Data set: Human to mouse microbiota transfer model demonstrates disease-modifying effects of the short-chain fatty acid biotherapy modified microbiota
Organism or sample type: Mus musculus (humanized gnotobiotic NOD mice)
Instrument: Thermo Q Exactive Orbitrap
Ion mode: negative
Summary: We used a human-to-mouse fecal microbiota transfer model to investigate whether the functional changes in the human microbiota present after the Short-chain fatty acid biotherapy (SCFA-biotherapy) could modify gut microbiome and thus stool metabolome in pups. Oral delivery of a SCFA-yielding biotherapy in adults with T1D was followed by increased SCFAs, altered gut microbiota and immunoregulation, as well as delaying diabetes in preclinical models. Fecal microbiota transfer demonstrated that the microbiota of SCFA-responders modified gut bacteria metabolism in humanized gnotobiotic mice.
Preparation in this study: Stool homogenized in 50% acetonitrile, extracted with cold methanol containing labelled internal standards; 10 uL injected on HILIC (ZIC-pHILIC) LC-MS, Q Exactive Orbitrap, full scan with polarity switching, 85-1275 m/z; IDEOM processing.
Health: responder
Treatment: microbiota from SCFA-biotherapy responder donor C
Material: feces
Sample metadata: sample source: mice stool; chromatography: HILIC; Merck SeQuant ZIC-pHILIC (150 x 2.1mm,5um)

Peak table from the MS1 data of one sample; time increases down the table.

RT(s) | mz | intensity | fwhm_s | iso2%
304 | 316.187 | 1.1e6 | 11 | -
304 | 256.082 | 9.6e5 | 30 | -
304 | 363.238 | 9.5e5 | 4 | -
304 | 399.182 | 9.3e5 | 5 | -
304 | 212.092 | 9.2e5 | 12 | -
304 | 332.116 | 9.2e5 | 17 | -
304 | 239.103 | 8.7e5 | 7 | -
304 | 442.196 | 8.6e5 | 3 | -
304 | 242.187 | 8.1e5 | 10 | -
304 | 211.081 | 7.7e5 | 15 | -
304 | 338.123 | 5.7e5 | 20 | -
305 | 293.067 | 2.3e6 | 22 | -
305 | 371.219 | 2.3e6 | 12 | -
305 | 393.166 | 2.2e6 | 11 | -
305 | 404.195 | 1.3e6 | 7 | -
305 | 318.067 | 1.3e6 | 12 | -
305 | 255.051 | 9.0e5 | 24 | -
305 | 373.185 | 8.1e5 | 5 | -
305 | 315.159 | 8.0e5 | 6 | -
305 | 318.098 | 7.7e5 | 24 | -
305 | 291.087 | 6.1e5 | 13 | -
305 | 265.072 | 6.1e5 | 24 | -
305 | 236.092 | 6.1e5 | 4 | -
305 | 334.093 | 5.9e5 | 10 | -
306 | 253.071 | 1.8e6 | 76 | -
306 | 321.146 | 8.6e5 | 20 | -
306 | 263.058 | 7.5e5 | 11 | -
306 | 243.088 | 6.0e5 | 35 | -
307 | 294.098 | 1.4e6 | 68 | -
307 | 245.139 | 9.1e5 | 20 | -
307 | 467.166 | 6.6e5 | 8 | -
307 | 406.198 | 4.9e5 | 11 | -
308 | 180.108 | 7.1e5 | 10 | -
308 | 480.308 | 5.7e5 | 21 | -
308 | 327.101 | 5.6e5 | 13 | -
308 | 201.077 | 5.2e5 | 22 | -
308 | 309.146 | 4.8e5 | 25 | -
308 | 349.002 | 4.3e5 | 10 | -
308 | 224.056 | 4.2e5 | 14 | -
308 | 312.108 | 4.0e5 | 41 | -
